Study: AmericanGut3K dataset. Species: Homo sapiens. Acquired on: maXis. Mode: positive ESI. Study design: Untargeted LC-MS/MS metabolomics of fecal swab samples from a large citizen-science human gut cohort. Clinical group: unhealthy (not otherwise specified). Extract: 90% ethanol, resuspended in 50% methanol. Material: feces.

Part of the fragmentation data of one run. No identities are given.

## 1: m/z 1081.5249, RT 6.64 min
         n         mz  abundance
         1    157.098        7.2
         2    171.117        8.5
         3    173.129        7.2
         4    221.136        7.9
         5    279.206        7.9
         6    305.228        9.1
         7    450.304        8.0
         8    661.375       10.9
         9    721.375       15.2
        10    781.407       11.7
        11    842.489        7.4
        12    901.433        7.7
        13    901.476       11.8
        14    961.474        8.8
        15   1021.504       14.2
        16   1079.505        8.0
        17   1079.671        9.6
        18   1081.519      100.0

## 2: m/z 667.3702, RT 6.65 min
         n         mz  abundance
         1     85.099       10.6
         2     89.058       49.6
         3    133.085       26.0
         4    144.078       11.2
         5    177.112       12.7
         6    210.111        9.6
         7    253.220       11.9
         8    428.280       10.6
         9    507.285       10.6
        10    516.823        9.8
        11    547.342       15.4
        12    548.344        9.8
        13    607.339       18.3
        14    609.411       15.8
        15    610.408       10.4
        16    664.450       21.7
        17    665.386       61.7
        18    667.375      100.0

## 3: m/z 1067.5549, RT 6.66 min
         n         mz  abundance
         1    131.084       10.9
         2    147.115        9.3
         3    157.101        9.7
         4    165.088       10.4
         5    767.428       11.3
         6    769.418       11.3
         7    827.453        9.9
         8    829.440       14.9
         9    830.436       12.5
        10    889.449        9.7
        11    947.521        9.5
        12   1007.519       14.5
        13   1009.510       16.8
        14   1010.511       13.3
        15   1064.569       16.1
        16   1064.657       10.6
        17   1065.519       24.2
        18   1067.551      100.0

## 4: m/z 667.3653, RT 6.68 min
         n         mz  abundance
         1     89.060       19.4
         2    133.083       14.6
         3    177.113       14.0
         4    221.138        9.6
         5    271.154        8.1
         6    321.164        9.3
         7    427.289       11.2
         8    487.309       15.8
         9    547.333       13.0
        10    572.568        8.2
        11    605.361        8.9
        12    607.348       24.1
        13    608.350        9.3
        14    664.402       13.2
        15    664.460        9.3
        16    664.900        8.2
        17    665.387       33.4
        18    667.370      100.0

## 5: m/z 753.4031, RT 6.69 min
         n         mz  abundance
         1     85.102       14.6
         2     87.041       13.6
         3     89.058       19.7
         4    133.083       21.5
         5    511.340       11.8
         6    513.311       17.2
         7    573.342       28.2
         8    633.359       31.4
         9    691.414       12.2
        10    693.401       13.2
        11    694.401       25.6
        12    749.454       13.2
        13    750.415       12.4
        14    750.458       13.2
        15    750.507       15.2
        16    751.420       62.7
        17    751.521       31.0
        18    753.405      100.0

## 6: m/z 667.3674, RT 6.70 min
         n         mz  abundance
         1     89.058       16.3
         2    102.066        6.5
         3    105.069       12.1
         4    133.084       12.7
         5    177.111       14.1
         6    221.141        6.4
         7    428.276        5.8
         8    487.306        6.6
         9    488.299        6.6
        10    546.846        6.2
        11    547.322       18.7
        12    605.364        7.6
        13    607.340       15.3
        14    608.368        6.6
        15    664.399        7.1
        16    664.781        8.9
        17    665.387       40.6
        18    667.373      100.0

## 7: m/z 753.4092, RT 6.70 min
         n         mz  abundance
         1    124.082        7.8
         2    133.085       21.2
         3    175.147       10.5
         4    177.110       10.2
         5    187.151        9.6
         6    453.297       12.6
         7    631.382       16.0
         8    633.359       23.3
         9    691.394        9.7
        10    692.428        7.8
        11    693.380       18.8
        12    693.436       10.2
        13    694.380       16.6
        14    731.026        9.1
        15    750.503        9.9
        16    751.419       69.2
        17    751.519       12.5
        18    753.403      100.0

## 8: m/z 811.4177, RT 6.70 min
         n         mz  abundance
         1     87.042        6.8
         2    133.082        8.3
         3    147.080        7.9
         4    161.130        6.8
         5    185.129        5.5
         6    247.206        5.4
         7    317.700        5.8
         8    509.318       11.3
         9    512.304        5.7
        10    631.334        8.3
        11    689.385        7.2
        12    691.370        5.5
        13    751.385       13.9
        14    752.406        6.4
        15    807.492        7.2
        16    809.021        5.9
        17    809.431       44.0
        18    811.411      100.0

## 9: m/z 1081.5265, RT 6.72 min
         n         mz  abundance
         1    121.100       10.5
         2    169.100       17.5
         3    173.133       10.0
         4    175.143       10.1
         5    221.132        9.1
         6    249.156        9.4
         7    781.418        9.4
         8    782.405       10.8
         9    841.437       16.0
        10    856.481        9.6
        11    901.456       17.7
        12    903.499        9.1
        13    961.475       12.7
        14    962.507       13.7
        15   1021.463       10.0
        16   1021.519       18.9
        17   1022.513       13.9
        18   1081.521      100.0

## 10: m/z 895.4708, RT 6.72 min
         n         mz  abundance
         1     89.057       14.6
         2    143.085        9.2
         3    177.114       12.3
         4    183.112        9.0
         5    256.212       10.7
         6    335.274       16.4
         7    595.369       11.8
         8    655.381       10.8
         9    658.374       10.5
        10    777.420        9.9
        11    835.432       12.3
        12    836.444        9.9
        13    837.456       22.1
        14    838.428       10.8
        15    892.505       17.4
        16    893.438       13.6
        17    893.565       12.2
        18    895.474      100.0

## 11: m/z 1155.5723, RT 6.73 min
         n         mz  abundance
         1    615.367        8.0
         2    855.468        7.7
         3    915.486       10.8
         4    974.514        8.0
         5    975.498       18.0
         6   1034.533       12.2
         7   1035.531       19.9
         8   1091.562        9.0
         9   1093.544       12.0
        10   1094.584        8.5
        11   1095.540       18.0
        12   1096.526        7.7
        13   1096.569        7.7
        14   1097.532       10.0
        15   1151.567       14.8
        16   1152.553       11.6
        17   1153.583       99.9
        18   1155.561      100.0

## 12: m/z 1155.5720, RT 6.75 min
         n         mz  abundance
         1    199.147        6.4
         2    221.134        5.7
         3    474.341        5.0
         4    613.389        5.9
         5    673.403        9.6
         6    675.395        5.7
         7    855.456        9.6
         8    913.486        5.6
         9    915.483        6.6
        10    973.518        9.6
        11    976.511        5.9
        12   1033.526        7.6
        13   1035.513       10.5
        14   1095.547       24.3
        15   1096.540        9.2
        16   1152.611        6.2
        17   1153.581       52.2
        18   1155.570      100.0

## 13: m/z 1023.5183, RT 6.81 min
         n         mz  abundance
         1    131.069       11.1
         2    147.117       10.1
         3    173.127        8.4
         4    185.132        7.6
         5    252.193        7.9
         6    462.343        7.7
         7    667.076        8.7
         8    723.397        8.5
         9    783.435       14.2
        10    784.453       11.1
        11    843.439       15.5
        12    844.444       11.6
        13    903.472       11.9
        14    963.502       17.8
        15   1019.635        9.4
        16   1020.578       11.3
        17   1020.664        7.4
        18   1023.522      100.0

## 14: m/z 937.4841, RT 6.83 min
         n         mz  abundance
         1     89.054        4.8
         2    175.145        4.8
         3    197.132        4.4
         4    283.270        4.0
         5    518.324        4.9
         6    577.349        4.9
         7    637.379        9.4
         8    697.389        9.4
         9    698.402        6.5
        10    757.417        7.4
        11    758.422        4.6
        12    817.440        6.4
        13    856.535        4.0
        14    877.462        8.8
        15    878.469        8.2
        16    935.481        4.1
        17    935.560        6.9
        18    937.481      100.0

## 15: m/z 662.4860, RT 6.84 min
         n         mz  abundance
         1     89.060       30.1
         2    121.099       18.8
         3    133.086       32.9
         4    135.115       24.2
         5    149.130       26.0
         6    161.112       16.0
         7    175.147       26.8
         8    177.107       17.4
         9    247.201       17.1
        10    248.211       16.7
        11    291.235       25.6
        12    525.326       19.7
        13    583.384       19.7
        14    585.365       28.9
        15    605.352       18.3
        16    607.350       21.6
        17    660.418       30.5
        18    662.487      100.0

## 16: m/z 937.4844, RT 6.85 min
         n         mz  abundance
         1     89.058        4.7
         2    133.085        8.7
         3    187.111        4.1
         4    283.264        6.3
         5    517.325        6.1
         6    637.374       13.3
         7    697.391       13.0
         8    698.392        6.3
         9    757.413        7.8
        10    758.414        6.9
        11    817.444       10.6
        12    818.452        7.8
        13    877.468        6.4
        14    878.465       10.1
        15    934.544        5.6
        16    935.547        6.8
        17    935.600        5.2
        18    937.478      100.0

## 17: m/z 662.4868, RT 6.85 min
         n         mz  abundance
         1     89.055       36.5
         2    133.094       58.4
         3    163.150       28.2
         4    165.091       29.0
         5    177.111       29.4
         6    188.100       26.3
         7    247.198       40.0
         8    285.252       65.1
         9    291.231       28.2
        10    345.277       29.0
        11    405.303       32.9
        12    406.309       23.5
        13    427.277       24.3
        14    465.318       28.6
        15    583.385       42.7
        16    585.359       56.9
        17    607.338       38.0
        18    662.486      100.0

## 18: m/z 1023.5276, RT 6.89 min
         n         mz  abundance
         1    131.084        5.1
         2    169.097       10.1
         3    173.137        6.1
         4    185.130        5.7
         5    291.235        6.0
         6    543.334        5.9
         7    723.412        9.7
         8    724.398        5.2
         9    783.431        8.5
        10    784.434        5.7
        11    843.455        8.1
        12    843.487        6.5
        13    844.461       10.4
        14    903.474       10.8
        15    904.480        5.2
        16    963.495        7.4
        17    965.538        5.8
        18   1023.516      100.0

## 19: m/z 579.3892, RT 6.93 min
         n         mz  abundance
         1     89.056        6.0
         2     95.086        7.8
         3    161.121        6.9
         4    175.145        8.1
         5    177.109        5.3
         6    214.116        5.2
         7    259.240       15.3
         8    379.173        5.4
         9    379.284        6.0
        10    439.310        7.0
        11    499.321        5.5
        12    521.309       17.1
        13    522.314       11.3
        14    535.271        8.3
        15    576.456        5.0
        16    577.327        8.5
        17    577.371        6.8
        18    579.383      100.0

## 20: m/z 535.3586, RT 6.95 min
         n         mz  abundance
         1    133.087        3.0
         2    142.026        4.5
         3    153.123        2.5
         4    163.146        4.4
         5    171.137        7.1
         6    181.158        6.3
         7    189.148       11.0
         8    199.090        2.8
         9    199.170        3.2
        10    200.172        2.8
        11    255.231        5.0
        12    308.222        2.8
        13    388.234        3.6
        14    393.900        2.6
        15    449.237        2.5
        16    477.231        2.7
        17    533.304        2.5
        18    535.360      100.0

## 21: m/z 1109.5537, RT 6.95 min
         n         mz  abundance
         1    159.114        4.9
         2    161.132        5.4
         3    229.160        6.0
         4    251.177        5.7
         5    575.416        5.0
         6    689.396        6.9
         7    749.434        6.2
         8    809.447        8.5
         9    869.469        6.0
        10    929.496        9.1
        11    930.487        6.5
        12    989.520       13.5
        13    990.506        5.6
        14   1049.537       17.4
        15   1050.538       11.5
        16   1105.596        6.0
        17   1107.572        5.3
        18   1109.553      100.0

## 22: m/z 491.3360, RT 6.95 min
         n         mz  abundance
         1     97.984        4.5
         2    133.084        5.7
         3    135.114        5.0
         4    137.130        4.3
         5    149.131        9.5
         6    166.092        4.2
         7    175.146        5.0
         8    233.228       14.9
         9    291.256        4.3
        10    353.272        9.7
        11    386.344        4.2
        12    413.288       17.2
        13    433.294        7.4
        14    435.265        9.7
        15    439.845        5.2
        16    488.365        8.8
        17    489.312       12.5
        18    491.334      100.0

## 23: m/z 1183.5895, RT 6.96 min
         n         mz  abundance
         1    135.115        3.2
         2    761.473        3.3
         3    941.525        3.9
         4    943.505        4.1
         5   1003.552        5.8
         6   1004.527        2.8
         7   1061.563        4.2
         8   1063.546        7.7
         9   1064.542        3.5
        10   1121.599        4.3
        11   1122.597        5.7
        12   1123.572       12.6
        13   1124.563        9.1
        14   1179.596        6.0
        15   1179.643        5.7
        16   1180.595        6.6
        17   1181.612       44.5
        18   1183.595      100.0

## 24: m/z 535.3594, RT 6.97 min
         n         mz  abundance
         1     85.097        5.4
         2     89.058        6.1
         3    117.086        6.2
         4    119.082        3.8
         5    135.114        6.2
         6    142.021        6.5
         7    146.101        5.1
         8    151.113        4.8
         9    171.133       14.4
        10    175.133        5.6
        11    181.159        5.6
        12    255.227        5.1
        13    290.101        4.3
        14    301.826        5.0
        15    429.289        4.3
        16    524.339        4.1
        17    533.364        4.0
        18    535.361      100.0

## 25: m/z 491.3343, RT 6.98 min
         n         mz  abundance
         1     95.080        2.4
         2    109.096        2.3
         3    155.069        2.7
         4    191.181        3.8
         5    233.226       10.2
         6    251.040        2.3
         7    293.245        4.1
         8    297.250        2.5
         9    371.297        3.0
        10    373.269        2.7
        11    376.262        2.8
        12    413.293        4.0
        13    414.313        2.3
        14    433.292        4.1
        15    435.274        3.1
        16    488.358        2.3
        17    489.314        5.1
        18    491.334      100.0

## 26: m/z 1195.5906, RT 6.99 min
         n         mz  abundance
         1    159.115        4.8
         2    183.120        4.7
         3    185.129        7.5
         4    379.283        5.2
         5    895.485        5.2
         6    955.509        7.8
         7   1015.536       10.8
         8   1075.591        4.7
         9   1076.551       10.8
        10   1135.572       10.7
        11   1136.597       14.0
        12   1138.622        5.4
        13   1191.638        8.9
        14   1192.629        7.5
        15   1192.678        6.3
        16   1193.583        4.6
        17   1193.647        5.7
        18   1195.595      100.0

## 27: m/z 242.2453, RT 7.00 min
         n         mz  abundance
         1     81.069        3.4
         2     83.084        3.8
         3     85.098        8.0
         4    112.046        3.9
         5    127.146        4.8
         6    147.116        3.6
         7    240.083        4.8
         8    242.244      100.0

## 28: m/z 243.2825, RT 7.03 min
         n         mz  abundance
         1     85.100      100.0
         2     99.113       28.6
         3    142.160       25.3
         4    215.048       35.1
         5    219.997       29.7
         6    225.150       31.9
         7    241.070       29.7
         8    241.179       25.3

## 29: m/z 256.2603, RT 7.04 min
         n         mz  abundance
         1     85.101        7.7
         2     90.006        9.6
         3    102.092        6.0
         4    111.114        7.2
         5    125.096        5.3
         6    125.132        5.3
         7    183.173        4.8
         8    199.045        6.3
         9    256.263      100.0

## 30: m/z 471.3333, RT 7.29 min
         n         mz  abundance
         1     83.083        7.2
         2     87.045        6.1
         3    131.074        7.4
         4    135.076        7.6
         5    137.138        6.3
         6    149.125        7.2
         7    161.134        7.2
         8    170.043        5.7
         9    175.142        5.9
        10    189.163        5.9
        11    193.099        5.5
        12    297.237        5.9
        13    375.366        5.7
        14    409.261        6.8
        15    434.384        7.4
        16    456.360        6.3
        17    469.326       14.6
        18    471.331      100.0
